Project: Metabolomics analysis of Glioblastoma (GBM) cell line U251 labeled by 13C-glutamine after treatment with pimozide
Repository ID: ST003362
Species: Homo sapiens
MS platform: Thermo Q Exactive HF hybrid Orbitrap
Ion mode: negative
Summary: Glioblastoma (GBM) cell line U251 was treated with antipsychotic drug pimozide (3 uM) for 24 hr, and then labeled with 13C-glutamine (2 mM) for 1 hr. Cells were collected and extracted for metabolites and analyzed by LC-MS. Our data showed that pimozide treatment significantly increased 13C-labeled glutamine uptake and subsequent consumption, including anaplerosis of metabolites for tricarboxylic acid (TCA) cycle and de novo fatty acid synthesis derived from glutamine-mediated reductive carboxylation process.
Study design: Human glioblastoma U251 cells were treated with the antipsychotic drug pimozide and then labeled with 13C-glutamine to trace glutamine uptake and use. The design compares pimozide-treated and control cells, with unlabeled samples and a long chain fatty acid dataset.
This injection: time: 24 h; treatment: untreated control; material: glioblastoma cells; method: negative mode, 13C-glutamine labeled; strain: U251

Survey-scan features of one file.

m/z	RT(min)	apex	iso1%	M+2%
170.855	6.60	9.1e5	-	-
298.751	6.60	7.0e5	-	-
304.743	6.60	4.3e5	-	-
224.819	6.61	5.8e5	-	-
358.707	6.61	2.5e5	-	-
360.704	6.61	2.1e5	-	-
82.972	6.61	1.2e6	-	-
226.816	6.61	8.0e5	-	-
286.772	6.61	6.7e5	-	-
228.813	6.61	4.5e5	-	-
284.774	6.61	1.1e6	-	-
282.777	6.61	6.5e5	-	-
288.769	6.61	3.2e5	-	-
342.733	6.61	2.5e5	-	-
344.730	6.61	2.2e5	-	-
212.839	6.62	1.2e6	-	-
214.836	6.62	2.6e5	-	-
156.878	6.63	2.9e5	-	-
272.795	6.63	5.7e5	-	-
324.762	6.63	2.8e5	-	-
330.754	6.63	2.2e5	-	-
266.803	6.63	1.5e6	-	-
326.759	6.63	5.9e5	-	-
328.756	6.63	4.9e5	-	-
270.798	6.63	1.6e6	-	-
386.715	6.63	2.0e5	-	-
384.718	6.63	1.7e5	-	-
102.020	6.65	4.3e5	-	-
100.040	6.65	1.7e5	-	-
212.023	6.65	7.2e5	-	-
295.984	6.65	1.7e5	-	-
236.929	6.65	5.5e5	-	-
99.926	6.65	3.0e5	-	-
238.926	6.65	2.1e5	-	-
172.958	6.65	1.5e6	-	-
158.082	6.65	3.1e5	-	-
115.921	6.65	2.5e5	-	-
218.963	6.65	1.7e5	-	-
182.989	6.66	9.0e5	-	-
268.901	6.66	6.0e5	-	-
154.947	6.66	4.0e5	-	-
150.031	6.66	3.8e5	-	-
270.897	6.66	3.7e5	-	-
96.970	6.66	2.7e5	-	-
279.866	6.66	2.1e5	-	-
130.993	6.66	1.8e5	-	-
265.851	6.66	1.8e5	-	-
233.924	6.66	1.6e5	-	-
135.895	6.66	1.6e6	-	-
174.954	6.66	1.5e6	-	-
117.019	6.66	1.5e6	-	-
166.833	6.66	1.4e6	16	-
194.906	6.66	1.2e6	-	-
211.930	6.66	9.1e5	-	-
232.925	6.66	8.8e5	-	-
287.052	6.66	8.8e5	-	-
161.843	6.66	8.6e5	-	-
290.904	6.66	8.3e5	-	-
142.051	6.66	5.9e5	-	-
287.911	6.66	5.6e5	-	-
234.920	6.66	5.5e5	-	-
335.796	6.66	5.4e5	-	-
144.030	6.66	4.8e5	-	-
289.907	6.66	4.4e5	-	-
364.890	6.66	4.4e5	-	-
366.886	6.66	3.8e5	-	-
300.997	6.66	3.6e5	-	-
184.985	6.66	3.6e5	-	-
119.947	6.66	3.4e5	-	-
145.051	6.66	3.1e5	-	-
299.819	6.66	2.9e5	-	-
114.056	6.66	2.6e5	-	-
168.991	6.66	2.5e5	-	-
146.046	6.66	2.4e5	-	-
246.937	6.66	2.3e5	-	-
114.020	6.66	2.2e5	-	-
176.950	6.66	2.2e5	-	-
111.020	6.66	2.2e5	-	-
278.055	6.66	1.9e5	-	-
105.019	6.66	1.9e5	-	-
320.933	6.66	1.8e5	-	-
213.927	6.66	1.7e5	-	-
156.030	6.66	1.7e5	-	-
130.051	6.66	1.2e6	-	-
302.967	6.66	9.2e5	19	40
178.054	6.66	5.8e5	-	-
333.800	6.66	4.4e5	-	-
145.014	6.66	3.9e5	-	-
191.105	6.66	3.6e5	-	-
232.000	6.66	3.6e5	-	-
297.823	6.66	3.6e5	-	-
162.041	6.66	2.7e5	-	-
337.793	6.66	2.4e5	-	-
212.952	6.66	2.3e5	-	-
267.016	6.66	1.9e5	-	-
159.066	6.66	1.7e5	-	-
616.163	6.66	1.6e5	-	-
157.863	6.66	6.9e5	-	-
137.892	6.66	5.0e5	-	-
156.866	6.66	3.8e5	-	-
169.834	6.66	2.5e5	-	-
147.030	6.66	1.2e6	-	-
132.900	6.66	7.3e5	-	-
129.019	6.66	4.2e5	-	-
101.024	6.66	3.0e5	-	-
151.874	6.66	2.7e5	-	-
191.020	6.66	2.6e5	-	-
228.010	6.66	2.5e5	-	-
194.029	6.66	2.3e5	-	-
244.996	6.66	1.8e5	-	-
177.051	6.66	1.6e5	-	-
75.009	6.67	9.1e5	-	-
180.067	6.67	8.2e5	8	-
88.004	6.67	7.8e5	-	-
190.018	6.67	7.5e5	-	-
112.040	6.67	7.2e5	-	-
175.840	6.67	5.4e5	-	-
87.009	6.67	5.0e5	-	-
116.035	6.67	4.3e5	-	-
131.035	6.67	4.1e5	-	-
167.018	6.67	3.6e5	-	-
170.848	6.67	2.7e5	-	-
238.979	6.67	2.0e5	-	-
178.834	6.67	2.0e5	-	-
177.837	6.67	1.9e5	-	-
342.734	6.67	1.6e5	-	-
203.799	6.67	9.7e5	-	-
207.837	6.67	4.0e5	-	-
125.873	6.67	1.8e5	-	-
205.840	6.67	4.6e5	-	-
183.835	6.67	2.5e5	-	-
179.841	6.68	6.8e5	-	-
181.838	6.68	6.6e5	-	-
611.145	6.68	2.6e5	-	-
278.829	6.68	1.9e5	-	-
116.972	6.68	8.1e5	-	-
218.874	6.68	1.7e5	-	-
261.812	6.68	1.2e6	8	-
89.024	6.68	1.1e6	-	-
144.923	6.68	3.3e5	-	-
99.020	6.68	1.7e5	-	-
253.827	6.69	1.6e6	-	-
219.845	6.69	1.2e6	-	-
221.842	6.69	7.2e5	-	-
260.815	6.69	6.0e5	-	-
232.854	6.69	5.6e5	-	-
244.877	6.69	2.9e5	-	-
69.009	6.69	2.5e5	-	-
188.000	6.69	9.3e5	-	-
177.971	6.69	9.2e5	-	-
315.833	6.69	7.4e5	12	78
100.934	6.69	5.8e5	-	-
179.968	6.69	3.1e5	-	-
246.874	6.69	2.2e5	-	-
196.877	6.69	1.8e5	-	-
160.915	6.69	1.7e5	-	-
116.929	6.70	1.5e6	-	-
213.880	6.70	5.1e5	-	-
234.851	6.70	4.1e5	-	-
118.970	6.70	2.8e5	-	-
130.087	6.70	2.0e5	-	-
319.826	6.70	1.8e5	-	-
215.877	6.70	2.1e5	-	-
228.981	6.70	2.0e5	-	-
117.929	6.70	2.0e5	-	-
165.019	6.71	4.2e5	-	-
115.004	6.71	3.4e5	-	-
235.953	6.71	2.9e5	-	-
195.906	6.71	1.8e5	-	-
121.029	6.71	1.6e5	-	-
231.932	6.71	1.6e5	-	-
209.934	6.71	8.0e5	-	-
132.954	6.71	6.3e5	-	-
136.863	6.71	6.0e5	-	-
115.921	6.71	2.5e5	-	-
129.056	6.71	1.6e5	-	-
288.908	6.71	1.2e6	-	-
232.924	6.71	5.6e5	-	-
287.911	6.71	3.9e5	-	-
212.927	6.71	3.8e5	-	-
211.931	6.71	3.1e5	-	-
144.992	6.71	2.0e5	-	-
293.977	6.71	2.0e5	27	-
313.930	6.71	1.7e5	-	-
149.008	6.71	1.2e6	2	3
364.889	6.71	4.1e5	20	48
268.901	6.71	2.1e5	-	-
169.014	6.71	2.1e5	-	-
228.903	6.71	1.8e5	-	-
289.908	6.71	1.6e5	-	-
68.996	6.72	2.0e5	-	-
174.954	6.72	2.3e5	-	-
242.078	6.73	2.1e5	-	-
259.004	6.73	7.7e5	-	-
189.039	6.73	2.0e5	-	-
220.008	6.75	1.7e5	-	-
245.043	6.76	5.8e5	-	-
192.988	6.76	4.6e5	5	-
170.944	6.76	3.3e5	-	-
187.043	6.76	2.6e5	-	-
203.017	6.76	2.6e5	-	-
162.041	6.76	2.3e5	-	-
293.049	6.76	1.9e5	-	-
247.040	6.76	1.8e5	-	-
98.972	6.76	2.5e5	-	-
315.093	6.77	2.5e5	15	-
119.035	6.78	1.8e5	-	-
179.056	6.78	1.1e6	6	-
275.054	6.79	3.2e5	11	-
113.024	6.79	1.6e5	-	-
225.061	6.79	8.2e5	8	-
119.017	6.79	2.3e5	-	-
161.046	6.79	1.7e5	-	-
190.973	6.80	1.9e5	-	-
136.024	6.80	6.8e5	-	-
222.983	6.80	2.3e5	-	-
201.002	6.80	2.3e5	-	-
226.996	6.80	1.7e5	-	-
231.062	6.81	3.5e5	10	-
347.075	6.81	2.6e5	-	-
272.090	6.81	2.6e5	-	-
94.981	6.83	2.0e5	-	-
119.947	6.83	1.9e5	-	-
155.002	6.83	6.6e5	-	-
193.017	6.83	3.4e5	-	-
142.982	6.83	3.2e5	-	-
141.985	6.83	1.6e5	-	-
122.975	6.83	1.6e5	-	-
172.958	6.83	1.2e6	-	-
214.999	6.83	2.0e5	-	-
154.947	6.83	1.9e5	-	-
130.051	6.84	3.6e5	-	-
218.963	6.84	3.5e5	-	-
72.993	6.84	1.9e5	-	-
103.015	6.84	2.8e5	-	-
118.931	6.84	5.5e5	-	-
134.047	6.84	3.0e5	-	-
120.928	6.84	2.1e5	-	-
238.931	6.85	6.4e5	-	-
254.905	6.85	3.4e5	-	-
336.908	6.85	3.2e5	-	-
188.021	6.85	2.8e5	-	-
240.928	6.85	2.2e5	-	-
334.950	6.85	1.6e5	-	-
88.040	6.85	1.3e6	-	-
252.947	6.85	3.5e5	-	-
404.895	6.85	2.8e5	-	-
390.880	6.85	1.6e5	-	-
263.097	6.86	1.6e6	13	-
307.123	6.86	2.2e5	-	-
364.014	6.86	2.1e5	-	-
432.001	6.86	2.0e5	-	-
268.921	6.86	2.0e5	-	-
214.023	6.86	6.3e5	-	-
349.998	6.86	4.5e5	-	-
322.893	6.86	3.7e5	-	-
323.118	6.86	3.6e5	-	-
417.985	6.86	2.6e5	-	-
282.011	6.86	2.4e5	-	-
310.898	6.86	2.2e5	-	-
485.973	6.86	1.8e5	-	-
365.972	6.86	1.8e5	-	-
420.869	6.86	1.6e5	-	-
376.927	6.86	1.5e6	9	16
514.859	6.86	9.7e5	-	-
446.872	6.86	8.5e5	-	-
528.875	6.86	7.6e5	-	-
364.870	6.86	7.5e5	-	-
378.885	6.86	7.3e5	-	-
582.846	6.86	6.2e5	-	-
432.858	6.86	6.0e5	-	-
596.861	6.86	5.5e5	-	-
500.843	6.86	5.4e5	-	-
460.889	6.86	5.2e5	-	-
308.939	6.86	5.2e5	-	-
650.832	6.86	4.1e5	-	-
156.991	6.86	3.9e5	-	-
296.882	6.86	3.0e5	-	-
212.921	6.86	3.0e5	-	-
392.901	6.86	2.9e5	-	-
542.891	6.86	2.8e5	-	-
390.942	6.86	2.8e5	-	-
568.830	6.86	2.7e5	-	-
598.818	6.86	2.6e5	-	-
678.867	6.86	2.6e5	-	-
154.062	6.86	2.5e5	-	-
530.833	6.86	2.3e5	-	-
226.936	6.86	2.1e5	-	-
448.871	6.86	2.0e5	-	-
486.867	6.86	2.0e5	-	-
380.883	6.86	1.8e5	-	-
462.847	6.86	1.7e5	-	-
612.835	6.86	1.7e5	-	-
488.856	6.86	1.6e5	-	-
530.875	6.86	1.6e5	-	-
366.868	6.86	1.6e5	-	-
444.914	6.86	1.6e6	10	16
210.962	6.86	1.4e6	-	-
526.917	6.86	7.5e5	-	-
458.930	6.86	4.8e5	-	-
664.848	6.86	4.1e5	-	-
610.877	6.86	3.1e5	-	-
418.881	6.86	2.9e5	-	-
540.932	6.86	1.9e5	-	-
732.838	6.86	1.9e5	-	-
472.883	6.86	1.6e5	-	-
580.888	6.87	1.3e6	11	12
566.873	6.87	1.3e6	13	13
484.870	6.87	1.2e6	-	-
374.968	6.87	8.6e5	-	-
648.874	6.87	7.6e5	-	-
634.859	6.87	6.9e5	-	-
594.904	6.87	6.8e5	-	-
552.856	6.87	6.1e5	-	-
224.978	6.87	3.2e5	-	-
676.908	6.87	2.9e5	-	-
306.981	6.87	2.9e5	-	-
620.844	6.87	2.4e5	-	-
442.956	6.87	1.3e6	11	-
536.883	6.87	8.2e5	-	-
662.891	6.87	5.7e5	-	-
716.865	6.87	3.3e5	-	-
730.879	6.87	3.1e5	-	-
456.971	6.87	3.0e5	-	-
702.849	6.87	2.8e5	-	-
608.921	6.87	2.6e5	-	-
744.896	6.87	1.8e5	-	-
632.903	6.87	1.4e6	15	-
578.931	6.87	1.4e6	13	-
618.887	6.87	1.0e6	-	-
646.919	6.87	1.0e6	8	-
700.890	6.87	5.1e5	-	-
592.947	6.87	4.9e5	-	-
524.958	6.87	4.9e5	-	-
604.871	6.87	3.9e5	-	-
686.876	6.87	3.5e5	-	-
768.878	6.87	3.1e5	-	-
308.916	6.87	1.8e5	-	-
306.919	6.87	4.7e5	-	-
660.934	6.87	4.4e5	-	-
728.922	6.87	2.5e5	-	-
714.906	6.87	4.6e5	-	-
320.935	6.87	4.5e5	-	-
152.992	6.87	3.0e5	-	-
782.894	6.87	2.2e5	-	-
456.910	6.87	2.1e5	-	-
469.999	6.88	1.8e5	-	-
402.012	6.88	3.7e5	-	-
416.027	6.88	3.1e5	-	-
374.907	6.88	2.3e5	-	-
212.065	6.88	4.1e5	-	-
266.037	6.89	9.0e5	-	-
280.052	6.89	3.0e5	-	-
388.922	6.89	2.5e5	-	-
334.024	6.89	6.8e5	-	-
348.040	6.89	3.3e5	-	-
484.014	6.89	2.4e5	-	-
193.990	6.91	1.6e5	-	-
259.982	6.91	8.9e5	-	-
395.957	6.91	5.4e5	-	-
409.972	6.91	5.0e5	-	-
206.010	6.91	4.9e5	-	-
273.997	6.91	4.2e5	-	-
559.963	6.91	1.7e5	-	-
423.988	6.92	1.9e5	-	-
265.047	6.92	1.8e5	-	-
126.003	6.92	4.4e5	-	-
477.960	6.92	3.2e5	-	-
232.026	6.92	3.0e5	-	-
164.039	6.92	2.4e5	-	-
125.011	6.92	2.3e5	-	-
491.975	6.92	2.3e5	-	-
545.946	6.92	2.0e5	-	-
327.969	6.92	1.0e6	-	-
156.028	6.92	7.4e5	-	-
341.985	6.92	5.9e5	-	-
554.006	6.93	4.2e5	-	-
463.944	6.93	2.4e5	-	-
322.932	6.93	1.8e5	-	-
134.047	6.93	1.9e5	-	-
472.003	6.93	8.2e5	-	-
457.988	6.93	5.8e5	-	-
259.091	6.93	5.8e5	-	-
418.031	6.93	5.4e5	-	-
350.044	6.93	4.2e5	-	-
74.025	6.93	3.4e5	-	-
636.009	6.93	1.6e5	-	-
390.000	6.94	1.4e6	6	-
404.016	6.94	1.4e6	12	-
539.990	6.94	5.5e5	-	-
621.994	6.94	3.1e5	-	-
525.974	6.94	3.1e5	-	-
327.078	6.94	2.1e5	-	-
113.325	6.94	1.9e5	-	-
607.978	6.94	2.8e5	-	-
282.057	6.94	2.6e5	-	-
689.983	6.94	1.7e5	-	-
486.018	6.95	5.0e5	-	-
521.913	6.95	1.7e5	-	-
201.058	6.95	1.6e5	-	-
